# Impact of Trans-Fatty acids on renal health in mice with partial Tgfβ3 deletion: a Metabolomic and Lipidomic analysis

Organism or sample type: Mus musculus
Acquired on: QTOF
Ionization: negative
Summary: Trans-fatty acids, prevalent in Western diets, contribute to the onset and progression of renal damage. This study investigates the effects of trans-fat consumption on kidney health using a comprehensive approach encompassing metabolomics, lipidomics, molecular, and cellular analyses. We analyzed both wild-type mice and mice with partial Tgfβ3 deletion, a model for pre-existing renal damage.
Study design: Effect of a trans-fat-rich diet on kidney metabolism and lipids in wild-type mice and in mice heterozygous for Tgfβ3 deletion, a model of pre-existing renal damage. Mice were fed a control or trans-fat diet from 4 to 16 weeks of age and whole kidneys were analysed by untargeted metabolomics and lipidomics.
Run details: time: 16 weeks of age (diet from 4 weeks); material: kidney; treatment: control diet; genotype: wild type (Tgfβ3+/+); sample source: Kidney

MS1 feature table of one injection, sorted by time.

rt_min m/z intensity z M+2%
33.49 56.964 1.6e3 - -
33.49 465.822 1.5e3 - -
33.49 548.798 1.5e3 - -
33.49 748.720 1.4e3 - -
33.49 246.886 1.3e3 - -
33.49 744.712 1.3e3 - -
33.49 682.739 1.3e3 - -
33.49 629.793 1.2e3 - -
33.49 98.939 1.1e3 - -
33.49 493.852 1.1e3 - -
33.49 582.801 1.1e3 - -
33.51 612.756 2.7e3 - -
33.51 598.776 2.7e3 - -
33.51 116.986 2.3e3 - -
33.51 294.883 2.2e3 - -
33.51 129.937 2.1e3 - -
33.51 115.991 2.1e3 - -
33.51 616.754 2.0e3 - -
33.51 150.962 1.9e3 - -
33.51 454.847 1.8e3 - -
33.51 580.802 1.6e3 - -
33.51 497.840 1.4e3 - -
33.51 518.830 1.4e3 - -
33.51 525.807 1.4e3 - -
33.51 166.923 1.4e3 - -
33.51 72.938 1.3e3 - -
33.51 433.821 1.3e3 - -
33.51 924.937 1.2e3 - -
33.51 643.778 1.1e3 - -
33.52 583.748 3.1e3 - -
33.52 353.855 2.8e3 - -
33.52 435.815 2.7e3 - -
33.52 455.791 2.6e3 - -
33.52 158.939 2.6e3 - -
33.52 480.810 2.6e3 - -
33.52 439.812 2.6e3 - -
33.52 521.775 2.4e3 - -
33.52 585.751 2.3e3 - -
33.52 567.773 2.3e3 - -
33.52 614.755 2.2e3 - -
33.52 406.854 2.1e3 - -
33.52 275.903 2.1e3 - -
33.52 421.839 2.0e3 - -
33.52 378.081 2.0e3 - -
33.52 378.980 2.0e3 - -
33.52 87.926 1.9e3 - -
33.52 120.939 1.9e3 - -
33.52 178.950 1.8e3 - -
33.52 116.897 1.8e3 - -
33.52 505.803 1.8e3 - -
33.52 148.953 1.6e3 - -
33.52 651.735 1.6e3 - -
33.52 600.777 1.5e3 - -
33.52 523.778 1.4e3 - -
33.52 628.742 1.4e3 - -
33.52 169.928 1.4e3 - -
33.52 478.820 1.3e3 - -
33.52 347.819 1.3e3 - -
33.52 653.736 1.3e3 - -
33.52 423.837 1.3e3 - -
33.52 441.814 1.3e3 - -
33.52 507.834 1.3e3 - -
33.52 715.708 1.2e3 - -
33.52 587.746 1.1e3 - -
33.52 239.950 1.1e3 - -
33.52 194.952 1.1e3 - -
33.54 482.810 3.6e3 - -
33.54 163.926 3.6e3 - -
33.54 182.897 3.3e3 - -
33.54 310.859 3.2e3 - -
33.54 248.883 2.5e3 - -
33.54 420.842 2.4e3 - -
33.54 88.934 2.3e3 - -
33.54 309.859 2.2e3 - -
33.54 248.964 2.2e3 - -
33.54 326.834 2.1e3 - -
33.54 244.983 2.1e3 - -
33.54 312.855 2.1e3 - -
33.54 375.843 2.0e3 - -
33.54 118.897 1.9e3 - -
33.54 214.925 1.8e3 - -
33.54 143.940 1.7e3 - -
33.54 372.974 1.6e3 - -
33.54 322.979 1.6e3 - -
33.54 344.979 1.5e3 - -
33.54 422.971 1.5e3 - -
33.54 457.788 1.5e3 - -
33.54 597.737 1.4e3 - -
33.54 392.879 1.4e3 - -
33.54 888.936 1.4e3 - -
33.54 569.771 1.3e3 - -
33.54 306.861 1.2e3 - -
33.54 61.989 1.1e3 - -
33.54 90.924 1.1e3 - -
33.54 831.949 1.1e3 - -
33.56 168.990 3.4e3 - -
33.56 172.991 3.1e3 - -
33.56 137.900 3.0e3 - -
33.56 114.949 3.0e3 - -
33.56 203.890 3.0e3 - -
